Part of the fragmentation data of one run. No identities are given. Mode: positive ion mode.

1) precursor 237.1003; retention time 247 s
mass_to_charge = { 97.0616, 105.0308, 105.0526, 106.0309, 107.0796, 109.0970, 115.0756, 117.0835, 123.0406, 128.9862, 131.0446, 153.0851, 163.0728, 164.0763, 165.0895, 177.0864, 179.1002, 219.2062 };
i = { 61, 566, 58, 58, 58, 58, 78, 58, 80, 55, 67, 55, 999, 122, 64, 58, 61, 64 };

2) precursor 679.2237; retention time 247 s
mass_to_charge = { 151.1088, 164.0846, 181.1039, 267.1632, 277.2110, 337.1025, 338.1031, 344.1772, 351.2213, 353.2221, 365.1344, 366.1373, 367.1381, 403.2225, 457.2853, 557.0503, 589.6667, 677.3971 };
i = { 58, 58, 62, 81, 69, 444, 169, 60, 75, 137, 999, 195, 84, 58, 58, 62, 62, 77 };

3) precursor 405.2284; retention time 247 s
mass_to_charge = { 97.1011, 125.0928, 135.0801, 143.1054, 171.0997, 173.0956, 189.1120, 190.1115, 217.1414, 227.1265, 245.1367, 246.1376, 314.2018, 369.2250, 370.2235, 387.2363, 388.2383, 389.2469 };
i = { 32, 67, 47, 36, 123, 33, 56, 59, 232, 140, 272, 44, 45, 210, 56, 999, 190, 42 };

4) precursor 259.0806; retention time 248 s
mass_to_charge = { 131.0856, 131.1038, 157.1035, 164.0786, 165.0104, 180.9301, 199.1707, 203.1720, 216.1976, 217.1545, 220.2151, 241.1232, 257.2499 };
i = { 202, 202, 212, 212, 212, 245, 999, 245, 234, 245, 223, 202, 159 };

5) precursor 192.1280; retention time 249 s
mass_to_charge = { 91.0536, 100.9907, 105.0310, 119.0475, 119.0841, 120.0508, 133.1010, 134.0984, 135.1160, 147.1226, 149.9649, 157.0213, 167.9765, 173.0957, 173.1259, 175.1104, 176.0957, 185.1017 };
i = { 130, 96, 96, 999, 96, 216, 134, 110, 288, 106, 106, 125, 134, 110, 106, 106, 125, 101 };

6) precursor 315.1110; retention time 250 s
mass_to_charge = { 91.0524, 105.0331, 106.0289, 135.0024, 137.0941, 149.0582, 150.0650, 155.1039, 177.0899, 179.1003, 208.1357, 231.2093, 251.1603, 253.1144, 257.1219, 266.2101, 313.1351, 313.1602 };
i = { 45, 271, 45, 47, 45, 999, 45, 47, 251, 54, 45, 45, 56, 45, 45, 52, 47, 79 };

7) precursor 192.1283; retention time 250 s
mass_to_charge = { 91.0517, 100.0710, 105.0325, 113.0614, 119.0475, 120.0499, 130.9992, 132.9955, 134.0638, 135.1194, 142.0759, 145.0991, 149.9655, 152.0169, 174.1331, 176.1168, 179.9900, 181.0853 };
i = { 175, 62, 67, 38, 999, 65, 38, 40, 46, 40, 41, 40, 48, 45, 40, 46, 53, 46 };

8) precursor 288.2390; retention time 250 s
mass_to_charge = { 95.0838, 102.0684, 106.0330, 107.0756, 123.0730, 147.1153, 165.0896, 203.0870, 222.2177, 234.2199, 245.0911, 250.2151, 252.2297, 253.2379, 258.1335, 268.1404, 270.2382, 278.1685 };
i = { 183, 78, 75, 85, 85, 85, 82, 85, 186, 75, 88, 144, 999, 157, 78, 91, 114, 91 };

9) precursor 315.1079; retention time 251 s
mass_to_charge = { 105.0328, 106.0365, 109.0929, 149.0582, 150.0626, 175.0762, 177.0896, 178.0945, 195.0952, 219.0501, 225.0505, 229.0648, 236.0715, 239.0961, 251.1634, 275.0142, 277.2111, 296.2565 };
i = { 452, 122, 71, 999, 365, 66, 243, 55, 71, 58, 66, 66, 77, 61, 66, 58, 90, 58 };

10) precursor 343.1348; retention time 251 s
mass_to_charge = { 105.0323, 106.0351, 139.1104, 163.0739, 164.0762, 166.0873, 175.1078, 185.0855, 188.0891, 193.0760, 202.1587, 209.1168, 243.1062, 246.1567, 261.1127, 303.1055, 327.0708, 341.1374 };
i = { 604, 74, 66, 999, 148, 69, 69, 58, 58, 58, 60, 91, 91, 66, 74, 69, 74, 71 };

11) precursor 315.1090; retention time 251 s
mass_to_charge = { 105.0311, 106.0331, 125.0562, 135.1110, 138.0992, 149.0586, 150.0600, 170.1267, 177.0888, 178.0967, 185.1180, 187.0598, 201.1227, 209.1150, 217.1224, 254.9016, 265.1797, 313.1612 };
i = { 297, 66, 63, 57, 60, 999, 63, 63, 450, 117, 75, 75, 69, 63, 60, 60, 57, 75 };

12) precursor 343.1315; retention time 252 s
mass_to_charge = { 96.9266, 105.0322, 106.0371, 106.0740, 161.0958, 163.0736, 163.1387, 164.0776, 189.0884, 206.1928, 221.1160, 234.1054, 267.1582, 287.1633, 289.1748, 303.1506, 309.2002, 326.2086 };
i = { 52, 400, 121, 43, 54, 999, 54, 161, 45, 47, 45, 45, 45, 50, 90, 52, 47, 52 };

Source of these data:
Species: Homo sapiens
MS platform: maXis
Study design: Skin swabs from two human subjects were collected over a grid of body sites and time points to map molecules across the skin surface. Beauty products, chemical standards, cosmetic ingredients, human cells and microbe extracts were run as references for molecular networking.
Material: skin swab
Title: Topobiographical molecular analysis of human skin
